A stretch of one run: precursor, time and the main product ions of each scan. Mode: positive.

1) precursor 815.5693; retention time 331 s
m/z | RA
---: | ---:
815.5725 | 999
757.5488 | 308
219.1745 | 244
233.1920 | 99
798.5326 | 45
626.5293 | 44
184.0739 | 43
756.5498 | 38
730.5517 | 26
756.5222 | 19
755.5139 | 15
798.5554 | 15
730.5273 | 15
728.5831 | 14
798.5901 | 12

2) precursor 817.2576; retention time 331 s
m/z | RA
---: | ---:
817.2606 | 999
730.5343 | 995
219.1733 | 345
800.5279 | 228
184.0722 | 142
179.1066 | 137
470.2271 | 90
800.5611 | 80
759.5909 | 71
632.3380 | 70
59.0630 | 61
688.3881 | 59
491.2976 | 57
318.1885 | 55
526.2902 | 50
582.3530 | 50
744.4797 | 50
490.2799 | 47

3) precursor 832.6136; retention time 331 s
m/z | RA
---: | ---:
774.5662 | 999
184.0725 | 215
750.5667 | 105
731.5397 | 84
647.4532 | 66
687.4803 | 63

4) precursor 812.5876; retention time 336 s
m/z | RA
---: | ---:
754.5362 | 999
812.5881 | 734
184.0725 | 133
752.5270 | 57

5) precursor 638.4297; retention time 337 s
m/z | RA
---: | ---:
621.3090 | 999
638.4337 | 439
509.1896 | 222
565.2480 | 191
88.1135 | 69
279.1190 | 52
453.1311 | 44

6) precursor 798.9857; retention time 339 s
m/z | RA
---: | ---:
391.2809 | 999
184.0752 | 746
149.0234 | 211
614.5145 | 161
697.2866 | 152
613.5067 | 107
613.5416 | 107
743.4605 | 79
124.9963 | 48
798.9910 | 41
780.5590 | 40

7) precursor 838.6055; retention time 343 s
m/z | RA
---: | ---:
780.5545 | 999
838.6070 | 269
184.0728 | 105

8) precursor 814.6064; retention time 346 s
m/z | RA
---: | ---:
756.5538 | 999
814.6033 | 254
184.0728 | 111

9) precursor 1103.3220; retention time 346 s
m/z | RA
---: | ---:
725.5564 | 999
1103.3235 | 916
778.5386 | 207
726.5507 | 96
666.4938 | 79
703.5825 | 58
726.5634 | 55
542.5054 | 45
667.4761 | 43
778.4913 | 43

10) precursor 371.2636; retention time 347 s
m/z | RA
---: | ---:
371.2634 | 999
362.2529 | 362
162.9474 | 183
264.2655 | 96
136.9296 | 95
222.0180 | 50
118.9240 | 24
239.1401 | 23
222.0244 | 22
184.0767 | 20
129.0549 | 17

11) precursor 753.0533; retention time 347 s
m/z | RA
---: | ---:
725.5544 | 999
703.5752 | 949
184.0722 | 352
666.4855 | 330
753.0449 | 308
743.4744 | 166
619.4584 | 146
542.4876 | 142
704.5718 | 96
726.5458 | 94
524.3167 | 44

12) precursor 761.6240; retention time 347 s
m/z | RA
---: | ---:
703.5754 | 999
184.0731 | 189
761.6221 | 176

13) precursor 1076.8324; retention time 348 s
m/z | RA
---: | ---:
725.5530 | 999
1076.8387 | 769
666.4778 | 107
726.5950 | 45

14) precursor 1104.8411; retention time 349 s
m/z | RA
---: | ---:
1104.8370 | 999
703.5756 | 905
725.5552 | 706
726.5544 | 385
704.5748 | 377
184.0733 | 153
802.5208 | 137
666.4839 | 115
803.5391 | 93
780.5409 | 84
781.5568 | 64
704.5516 | 63
963.6155 | 46
802.5610 | 42
705.5867 | 38

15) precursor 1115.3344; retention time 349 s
m/z | RA
---: | ---:
1115.3385 | 999
725.5558 | 648
726.5610 | 182
802.5436 | 55
666.4764 | 53
666.4989 | 49
802.5285 | 42

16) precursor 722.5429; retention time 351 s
m/z | RA
---: | ---:
722.5485 | 999
520.5093 | 54
693.0104 | 48
502.4949 | 32
184.0729 | 18
280.2639 | 13
682.4369 | 12
502.5194 | 11
705.4811 | 10
462.7959 | 8
682.4620 | 8
693.5164 | 7
521.5164 | 6
720.2614 | 6
663.4730 | 6
703.5983 | 5

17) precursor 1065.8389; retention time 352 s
m/z | RA
---: | ---:
703.5764 | 999
725.5552 | 507
1065.8452 | 392
184.0725 | 125
666.4828 | 90
704.5679 | 89
726.5579 | 76
704.5996 | 50

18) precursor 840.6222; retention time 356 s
m/z | RA
---: | ---:
782.5675 | 999
840.6177 | 262
184.0727 | 104

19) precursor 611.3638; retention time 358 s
m/z | RA
---: | ---:
611.3682 | 999
499.2324 | 372
555.3123 | 139
443.1816 | 104
555.2935 | 83

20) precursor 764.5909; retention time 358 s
m/z | RA
---: | ---:
623.5046 | 999
706.5381 | 481
184.0727 | 253
337.2734 | 75
751.5755 | 54
579.5336 | 52

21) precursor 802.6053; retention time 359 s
m/z | RA
---: | ---:
744.5530 | 999
743.4606 | 505
619.4694 | 488
184.0726 | 194
219.1738 | 136
220.1777 | 55
597.4861 | 41

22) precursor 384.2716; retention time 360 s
m/z | RA
---: | ---:
384.2740 | 999
162.9481 | 353
375.2654 | 158
262.2552 | 132
222.0171 | 71
180.9558 | 65
118.9182 | 61
375.7616 | 51
264.2535 | 50
253.1519 | 43
266.1705 | 38
136.9300 | 27
240.0241 | 27
86.0966 | 27
301.1343 | 27
81.0714 | 26
366.2631 | 22
354.7614 | 22
292.1776 | 20

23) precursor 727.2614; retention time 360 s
m/z | RA
---: | ---:
668.4998 | 999
544.5027 | 459
586.4874 | 68

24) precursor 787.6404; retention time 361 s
m/z | RA
---: | ---:
729.5864 | 999
184.0730 | 228
727.5782 | 71

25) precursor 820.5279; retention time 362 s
m/z | RA
---: | ---:
733.5596 | 999
184.0721 | 743
761.4584 | 529
732.5488 | 247
812.5701 | 168
812.6021 | 101
761.5128 | 49
732.5793 | 48

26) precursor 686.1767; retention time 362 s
m/z | RA
---: | ---:
686.1808 | 999
355.0713 | 579
371.1002 | 455
391.2863 | 337
281.0501 | 280
223.0621 | 121
297.0812 | 108
279.1619 | 107
149.0245 | 107
429.0851 | 99
266.9997 | 70
341.0086 | 45
207.0367 | 42
373.0769 | 31
261.1409 | 28
669.1564 | 28
205.0823 | 25

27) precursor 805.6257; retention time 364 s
m/z | RA
---: | ---:
805.6193 | 999
184.0728 | 539
782.5709 | 31

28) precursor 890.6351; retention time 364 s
m/z | RA
---: | ---:
807.5710 | 999
832.5854 | 724
630.5511 | 433
184.0733 | 172
806.5734 | 124
830.5225 | 74
629.5335 | 56
872.6249 | 49

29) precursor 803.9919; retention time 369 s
m/z | RA
---: | ---:
745.4774 | 999
621.4833 | 938
782.5717 | 494
783.5726 | 477
184.0729 | 476
784.5760 | 166
758.5714 | 113
599.5052 | 79
185.0762 | 62

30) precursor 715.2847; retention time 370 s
m/z | RA
---: | ---:
574.5044 | 999
184.0767 | 93

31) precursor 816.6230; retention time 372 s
m/z | RA
---: | ---:
758.5695 | 999
816.6178 | 248
184.0728 | 123

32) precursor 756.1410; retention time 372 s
m/z | RA
---: | ---:
184.0735 | 999
185.0821 | 49

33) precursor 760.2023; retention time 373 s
m/z | RA
---: | ---:
184.0735 | 999
185.0763 | 388
186.0780 | 133
125.0004 | 59
758.1479 | 42

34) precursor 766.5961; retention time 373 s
m/z | RA
---: | ---:
625.5092 | 999
758.5693 | 475
184.0735 | 388
624.5054 | 116
623.5013 | 86
581.5441 | 42

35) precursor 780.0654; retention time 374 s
m/z | RA
---: | ---:
759.5719 | 999
721.4805 | 730
758.5691 | 642
597.4855 | 600
184.0728 | 456
760.5737 | 454
575.4998 | 142
185.0769 | 63
146.9816 | 56

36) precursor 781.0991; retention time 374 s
m/z | RA
---: | ---:
722.4815 | 999
721.4766 | 842
597.4854 | 762
598.4871 | 678
184.0737 | 642
758.5718 | 284
760.5761 | 194
146.9832 | 163
576.5101 | 160
759.5682 | 153
575.4940 | 144
575.5191 | 100
761.5737 | 80

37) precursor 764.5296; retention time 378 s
m/z | RA
---: | ---:
764.5330 | 999
579.5342 | 992
623.5032 | 687

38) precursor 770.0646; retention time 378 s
m/z | RA
---: | ---:
580.5385 | 999
581.5418 | 286
184.0727 | 194
579.5349 | 143
758.5708 | 139
759.5732 | 123
752.5549 | 93

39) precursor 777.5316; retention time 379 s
m/z | RA
---: | ---:
777.5403 | 999
184.0746 | 97
502.3262 | 79
478.3537 | 55
737.4191 | 54
575.5015 | 41
649.4238 | 35
592.5510 | 31
478.3006 | 31
758.5478 | 29
718.5128 | 29
748.5671 | 23
770.5620 | 18
769.5465 | 18
746.5932 | 18
185.0763 | 17
737.4505 | 17
502.3542 | 14
759.5900 | 12
580.5377 | 10
636.4930 | 5

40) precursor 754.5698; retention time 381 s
m/z | RA
---: | ---:
754.5613 | 999
582.5450 | 173
599.5073 | 166
184.0723 | 136
580.5340 | 37
581.5331 | 28
695.4943 | 25
579.5358 | 22
571.4611 | 15
580.5521 | 13
579.5620 | 11
752.1818 | 10
581.5731 | 10
313.2704 | 9
581.4956 | 8
613.5162 | 8

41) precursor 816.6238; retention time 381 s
m/z | RA
---: | ---:
758.5709 | 999
184.0733 | 161

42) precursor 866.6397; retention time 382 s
m/z | RA
---: | ---:
808.5859 | 999
866.6393 | 245
184.0731 | 100

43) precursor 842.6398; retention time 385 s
m/z | RA
---: | ---:
784.5850 | 999
842.6368 | 251
184.0732 | 106

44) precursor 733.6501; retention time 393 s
m/z | RA
---: | ---:
184.0733 | 999
185.0764 | 315
186.0772 | 123
715.6019 | 54

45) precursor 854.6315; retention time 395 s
m/z | RA
---: | ---:
796.5869 | 999
854.6268 | 439
184.0723 | 145
769.5961 | 41

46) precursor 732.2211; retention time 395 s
m/z | RA
---: | ---:
184.0736 | 999
185.0761 | 135
714.5929 | 41

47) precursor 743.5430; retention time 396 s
m/z | RA
---: | ---:
184.0731 | 999
602.5225 | 626
185.0760 | 190
601.5213 | 48

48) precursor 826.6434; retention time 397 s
m/z | RA
---: | ---:
768.5916 | 999
826.6402 | 449
184.0735 | 132

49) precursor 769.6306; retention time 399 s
m/z | RA
---: | ---:
184.0737 | 999
760.5868 | 473
761.5894 | 433
185.0761 | 177
628.5381 | 96

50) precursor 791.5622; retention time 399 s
m/z | RA
---: | ---:
791.5699 | 999
606.5507 | 431
732.5001 | 102
184.0717 | 56
650.5143 | 46
504.3307 | 32
605.5367 | 29
782.5488 | 22
605.5659 | 21
586.5247 | 21

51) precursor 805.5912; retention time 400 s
m/z | RA
---: | ---:
805.5932 | 999
760.5791 | 110
184.0743 | 106
622.5457 | 26
746.5402 | 24
794.6017 | 20
185.0779 | 14
761.5883 | 10
803.0455 | 9
664.5381 | 6

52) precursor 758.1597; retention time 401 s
m/z | RA
---: | ---:
184.0732 | 999
185.0760 | 102

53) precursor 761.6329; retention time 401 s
m/z | RA
---: | ---:
184.0725 | 999
185.0750 | 409
759.1611 | 208
124.9998 | 102
184.9617 | 66
497.3422 | 53
86.0976 | 45

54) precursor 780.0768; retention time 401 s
m/z | RA
---: | ---:
184.0725 | 999
504.3401 | 158
639.5471 | 97
761.5845 | 93
478.3253 | 88
577.5155 | 58
651.9629 | 49

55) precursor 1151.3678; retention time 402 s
m/z | RA
---: | ---:
782.5630 | 999
760.5859 | 885
1151.3588 | 424
761.5905 | 135
783.5721 | 129
184.0733 | 72

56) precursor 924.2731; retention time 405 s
m/z | RA
---: | ---:
924.2667 | 999
355.0689 | 246
371.1015 | 181
429.0865 | 170
837.6115 | 123
445.1219 | 122
836.6000 | 71
889.2272 | 69
281.0500 | 65
266.9958 | 55
341.0147 | 47
842.6255 | 36
835.5811 | 33
184.0765 | 28
856.6216 | 25
834.6005 | 24
503.0939 | 24
811.5859 | 24
792.5859 | 24
889.2704 | 22
503.1183 | 21
856.5894 | 19

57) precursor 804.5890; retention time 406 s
m/z | RA
---: | ---:
786.5963 | 999
184.0721 | 883
745.5162 | 548
663.5443 | 518
504.3342 | 504
526.3243 | 353
619.5706 | 265
605.5489 | 233
579.5268 | 228
786.6417 | 133
782.5408 | 132
621.4996 | 118
621.5396 | 118
522.3473 | 108
787.6285 | 99
621.4629 | 88
605.5750 | 87
506.3730 | 80
478.3336 | 78
745.4467 | 65
606.5565 | 58
494.3491 | 53

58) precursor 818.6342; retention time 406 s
m/z | RA
---: | ---:
760.5855 | 999
184.0732 | 690
810.5988 | 374

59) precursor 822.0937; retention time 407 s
m/z | RA
---: | ---:
184.0730 | 999
810.5958 | 762
811.6068 | 526
822.0919 | 155
185.0770 | 117
649.5237 | 110
774.5142 | 79
773.5107 | 77
812.6091 | 52
650.5126 | 43

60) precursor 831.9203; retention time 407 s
m/z | RA
---: | ---:
773.5068 | 999
649.5145 | 930
810.6007 | 305
811.6143 | 225
184.0716 | 214
648.5707 | 166
786.5930 | 103
772.5519 | 92
627.5443 | 72
772.5914 | 71
811.5850 | 67
146.9847 | 57

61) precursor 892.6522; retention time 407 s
m/z | RA
---: | ---:
834.6056 | 999
184.0733 | 123
627.5259 | 54
832.5642 | 50
832.5884 | 47
810.6248 | 42

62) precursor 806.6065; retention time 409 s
m/z | RA
---: | ---:
184.0737 | 999
786.6030 | 967
651.5234 | 94

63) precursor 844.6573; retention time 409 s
m/z | RA
---: | ---:
786.5983 | 999
184.0726 | 111

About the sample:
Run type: pooled QC
Method: reversed-phase LC-MS QTOF positive mode
Title: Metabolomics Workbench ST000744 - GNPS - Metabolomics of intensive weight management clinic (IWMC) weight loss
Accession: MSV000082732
